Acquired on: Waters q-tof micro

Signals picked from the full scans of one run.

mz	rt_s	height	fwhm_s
740.534	231	3.1e3	2
788.594	231	1.7e3	2
814.543	231	4.5e3	3
776.553	231	3.7e3	4
662.509	231	3.3e3	2
760.524	231	2.5e3	2
836.523	231	1.3e3	3
602.524	231	5.3e3	3
706.530	231	3.6e3	3
819.574	231	2.7e3	3
789.528	231	1.5e3	4
738.539	231	9.3e3	2
338.343	231	3.0e3	9
796.516	232	2.4e3	4
677.568	232	1.9e3	2
906.599	232	1.6e3	3
791.535	232	1.5e3	3
792.585	232	1.4e3	2
844.593	232	2.8e3	1
818.605	232	1.5e3	3
736.585	232	1.0e4	3
339.290	232	6.6e3	4
746.517	232	4.5e3	4
857.590	232	1.1e4	5
775.549	232	2.8e3	4
651.533	232	2.0e3	3
904.590	233	8.3e3	4
727.516	233	6.4e3	3
750.507	233	1.4e3	3
844.584	233	3.7e3	2
909.549	233	3.2e3	5
688.527	233	2.9e3	4
589.529	233	1.7e3	1
721.587	233	6.0e3	3
775.560	233	2.9e3	3
739.508	233	2.8e3	1
822.531	233	2.3e3	3
1192.803	233	2.1e3	3
860.608	233	4.8e3	3
855.569	233	4.1e3	4
829.679	233	2.1e3	2
835.594	234	3.5e3	4
880.583	234	2.9e3	3
890.568	234	2.9e3	2
739.524	234	2.4e3	2
734.551	234	1.3e3	1
873.550	234	6.5e3	4
639.534	234	6.2e3	3
766.547	234	3.3e3	2
889.582	234	1.8e3	4
796.511	234	1.8e3	3
777.521	234	1.5e3	1
895.540	234	1.5e3	2
899.566	234	3.2e3	4
814.604	234	1.8e3	3
922.555	234	1.6e3	2
916.588	234	1.4e3	6
786.581	234	2.6e3	4
897.567	235	2.2e3	3
702.549	235	1.5e3	2
816.582	235	5.8e3	3
689.489	235	1.7e3	4
715.511	235	4.9e3	9
840.617	235	2.1e3	4
881.588	235	1.4e3	5
871.566	235	7.0e3	4
743.537	235	1.8e3	2
688.517	235	4.6e3	4
585.527	235	2.8e3	2
792.553	235	2.5e3	2
754.524	235	2.4e3	4
760.510	235	2.1e3	6
820.518	236	7.1e3	1
589.519	236	4.1e3	6
756.482	236	2.9e3	3
808.504	236	2.3e3	2
637.555	236	2.2e3	4
822.520	236	2.0e3	3
772.541	236	1.5e3	2
897.581	236	2.2e3	2
702.559	236	1.6e3	2
849.549	236	1.4e3	7
611.540	236	7.6e3	4
702.483	236	3.8e3	2
726.544	236	2.0e3	2
792.569	236	1.8e3	2
840.582	236	3.5e3	2
842.563	236	2.7e3	3
590.521	236	1.9e3	7
666.636	236	1.7e3	3
722.559	236	1.5e3	3
715.572	236	8.9e3	4
667.535	236	2.8e3	2
747.514	236	1.6e3	4
708.553	236	1.6e3	2
816.559	237	8.4e3	5
841.559	237	1.5e3	3
872.598	237	1.8e3	2
786.508	237	3.0e3	4
575.503	237	1.8e3	6
